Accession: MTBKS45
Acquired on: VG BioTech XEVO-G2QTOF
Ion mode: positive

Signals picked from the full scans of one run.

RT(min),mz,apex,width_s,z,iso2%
0.06,142.961,3.3e2,1,-,-
0.07,130.968,2.8e2,1,-,-
0.08,186.961,4.1e2,1,-,-
0.08,186.958,4.8e2,3,-,-
0.13,143.959,2.9e2,1,-,-
0.14,182.982,2.8e2,1,-,-
0.14,113.963,3.3e2,1,-,-
0.15,130.966,3.5e2,2,-,-
0.16,113.963,2.7e2,1,-,-
0.16,143.959,2.8e2,2,-,-
0.19,186.956,4.9e2,1,-,-
0.19,113.965,2.7e2,1,-,-
0.21,163.939,2.7e2,1,-,-
0.22,186.953,3.2e2,1,-,-
0.23,158.003,3.3e2,3,-,-
0.24,176.971,3.4e2,0,-,-
0.24,128.951,3.0e2,2,-,-
0.25,186.957,6.6e2,3,1,-
0.25,135.944,2.8e2,2,-,-
0.28,130.967,4.0e2,1,-,-
0.28,159.972,2.8e2,1,-,-
0.30,128.951,2.7e2,1,-,-
0.30,158.003,3.6e2,1,-,-
0.32,159.968,4.7e2,3,-,-
0.34,158.002,3.2e2,1,-,-
0.35,130.966,3.2e2,3,-,-
0.36,130.968,3.5e2,1,-,-
0.37,135.945,2.9e2,3,-,-
0.41,158.005,3.2e2,1,-,-
0.43,130.966,2.8e2,1,-,-
0.43,159.972,2.9e2,1,-,-
0.44,113.962,2.8e2,2,-,-
0.45,186.954,5.1e2,1,-,-
0.46,186.957,4.4e2,1,-,-
0.46,158.001,3.8e2,1,-,-
0.47,113.966,2.9e2,1,-,-
0.47,159.968,4.7e2,10,-,-
0.47,186.953,3.7e2,1,-,-
0.49,130.966,4.3e2,2,-,-
0.50,113.963,3.6e2,1,-,-
0.51,143.959,2.9e2,4,-,-
0.51,128.951,2.9e2,4,-,-
0.52,186.956,5.6e2,4,-,-
0.54,135.944,2.8e2,1,-,-
0.55,159.966,3.7e2,1,-,-
0.57,186.956,6.3e2,4,-,-
0.57,158.004,3.0e2,2,-,-
0.59,113.964,2.7e2,1,-,-
0.60,135.945,2.9e2,1,-,-
0.62,159.967,4.0e2,1,-,-
0.66,135.945,3.0e2,1,-,-
0.67,159.969,3.9e2,1,-,-
0.70,147.168,4.1e2,1,-,-
0.70,214.913,3.7e2,0,-,-
0.70,156.017,5.2e2,1,-,-
0.71,257.980,2.8e2,1,-,-
0.71,268.945,4.7e2,1,-,-
0.71,184.958,5.3e2,1,-,-
0.71,112.110,4.0e2,1,-,-
0.72,218.945,3.4e2,1,-,-
0.72,133.999,2.9e2,3,-,-
0.72,428.905,5.2e2,1,-,-
0.72,147.167,4.3e2,1,-,-
0.72,255.944,3.7e2,2,-,-
0.72,413.871,3.6e2,1,-,-
0.72,444.874,5.1e2,1,-,-
0.72,269.946,4.7e2,1,-,-
0.72,240.968,4.0e2,2,-,-
0.72,265.018,3.0e2,1,-,-
0.72,401.908,2.9e2,0,-,-
0.72,415.872,2.7e2,1,-,-
0.72,642.873,4.9e2,1,-,-
0.72,558.863,3.1e2,1,-,-
0.72,149.950,3.1e2,1,-,-
0.72,105.003,5.8e2,2,-,-
0.72,414.875,4.9e2,1,-,-
0.72,270.950,4.4e2,1,-,-
0.72,147.171,3.6e2,0,-,-
0.72,672.828,2.8e2,1,1,47
0.72,512.889,2.8e2,1,-,-
0.73,167.013,3.2e2,3,-,-
0.73,429.902,2.9e2,2,-,-
0.73,218.985,5.8e2,2,-,-
0.73,385.921,4.1e2,1,-,-
0.73,257.977,3.5e2,1,-,-
0.73,658.850,3.2e2,1,-,-
0.73,638.901,3.1e2,1,-,-
0.73,655.856,5.6e2,1,-,-
0.73,240.965,4.5e2,2,-,-
0.73,151.951,3.4e2,2,-,-
0.73,558.854,5.9e2,2,-,-
0.73,203.973,3.8e2,2,-,-
0.73,411.929,3.8e2,1,-,-
0.73,543.876,3.7e2,1,-,-
0.74,656.859,6.0e2,2,-,-
0.74,270.944,5.9e2,2,-,-
0.74,657.851,5.1e2,1,-,-
0.74,102.033,4.7e2,2,-,-
0.74,541.884,4.4e2,3,-,-
0.74,642.883,4.4e2,2,-,-
0.74,671.834,4.2e2,2,-,-
0.74,243.997,4.1e2,2,-,-
0.74,330.928,3.8e2,2,-,-
0.74,640.869,3.8e2,1,-,-
0.74,641.870,2.7e2,1,-,-
0.74,657.862,5.7e2,2,-,-
0.74,218.951,5.3e2,2,-,-
0.74,557.857,5.2e2,2,-,-
0.74,411.923,3.9e2,2,-,-
0.74,641.882,6.0e2,2,-,-
0.74,269.950,4.7e2,3,-,-
0.74,217.953,4.6e2,2,-,-
0.74,263.933,4.2e2,3,-,-
0.74,232.930,3.8e2,1,-,-
0.74,386.923,3.1e2,2,-,-
0.74,526.897,2.8e2,1,-,-
0.74,241.966,4.6e2,3,-,-
0.74,314.956,3.2e2,1,-,-
0.74,126.988,3.1e2,3,-,-
0.74,527.894,3.1e2,1,-,-
0.74,429.848,2.8e2,2,-,-
0.74,458.855,6.3e2,3,-,-
0.74,185.964,3.5e2,2,-,-
0.74,265.927,3.3e2,1,-,-
0.74,655.866,5.4e2,1,-,-
0.74,412.921,4.9e2,1,-,-
0.74,243.004,3.0e2,2,-,-
0.75,383.926,6.4e2,1,-,-
0.75,672.837,4.5e2,2,1,-
0.75,204.968,3.2e2,2,-,-
0.75,314.921,5.9e2,3,-,-
0.75,513.899,3.0e2,1,1,-
0.75,415.884,2.9e2,1,-,-
0.75,265.019,2.9e2,1,-,-
0.75,313.923,6.2e2,3,-,-
0.75,443.879,6.0e2,2,-,-
0.75,296.943,5.2e2,2,-,-
0.75,400.899,5.2e2,2,-,-
0.75,240.970,5.0e2,2,-,-
0.75,672.829,3.8e2,1,1,-
0.75,444.879,5.9e2,1,-,-
0.75,149.953,4.2e2,3,-,-
0.75,267.929,3.6e2,1,-,-
0.75,344.875,3.5e2,1,-,-
0.75,572.835,4.6e2,2,-,-
0.76,218.948,5.4e2,2,-,-
0.76,670.847,3.3e2,1,-,-
0.76,220.983,3.0e2,3,-,-
0.76,232.926,4.5e2,3,-,-
0.76,286.961,3.4e2,1,-,-
0.76,314.951,3.3e2,3,-,-
0.76,412.921,4.0e2,1,-,-
0.76,557.866,3.9e2,1,-,-
0.76,243.000,4.0e2,2,-,-
0.76,313.920,4.1e2,1,-,-
0.77,132.131,5.7e2,2,-,-
0.77,469.013,3.4e2,1,-,-
0.77,528.966,3.2e2,1,-,-
0.77,141.960,3.1e2,1,-,-
0.77,471.011,3.0e2,1,-,-
0.77,255.941,2.8e2,1,-,-
0.77,329.902,2.7e2,1,-,-
0.77,217.955,5.0e2,1,-,-
0.77,269.047,4.7e2,1,-,-
0.77,105.002,3.9e2,1,-,-
0.77,414.982,3.6e2,1,-,-
0.77,202.071,2.7e2,1,-,-
0.77,285.034,4.4e2,1,-,-
0.77,385.024,2.8e2,1,-,-
0.78,313.925,3.6e2,1,-,-
0.78,350.894,3.6e2,1,-,-
0.78,287.059,3.4e2,2,-,-
0.78,350.883,3.5e2,1,-,-
0.78,239.030,4.3e2,1,-,-
0.78,338.847,4.3e2,1,-,-
0.78,353.010,3.6e2,1,-,-
0.78,366.865,3.2e2,1,-,-
0.78,436.971,6.4e2,1,1,38
0.78,216.953,3.4e2,1,-,-
0.78,604.890,3.3e2,1,-,-
0.79,490.906,4.9e2,1,-,-
0.79,518.802,4.0e2,1,1,-
0.79,620.883,2.7e2,1,-,-
0.79,223.023,4.5e2,1,-,-
0.79,550.761,3.2e2,1,-,-
0.79,338.967,3.1e2,1,-,-
0.79,536.784,2.9e2,1,-,-
0.79,239.025,2.9e2,1,-,-
0.79,520.933,2.8e2,1,-,-
0.79,493.032,3.7e2,1,-,-
0.79,658.834,3.3e2,1,-,-
0.79,238.902,3.2e2,2,-,-
0.79,492.911,3.2e2,2,-,-
0.79,324.864,4.0e2,1,-,-
0.79,420.966,3.5e2,2,-,-
0.79,406.826,4.9e2,1,-,-
0.80,504.764,6.6e2,1,-,-
0.80,102.056,3.2e2,1,-,-
0.80,490.913,5.6e2,1,-,-
0.80,420.808,4.7e2,1,-,-
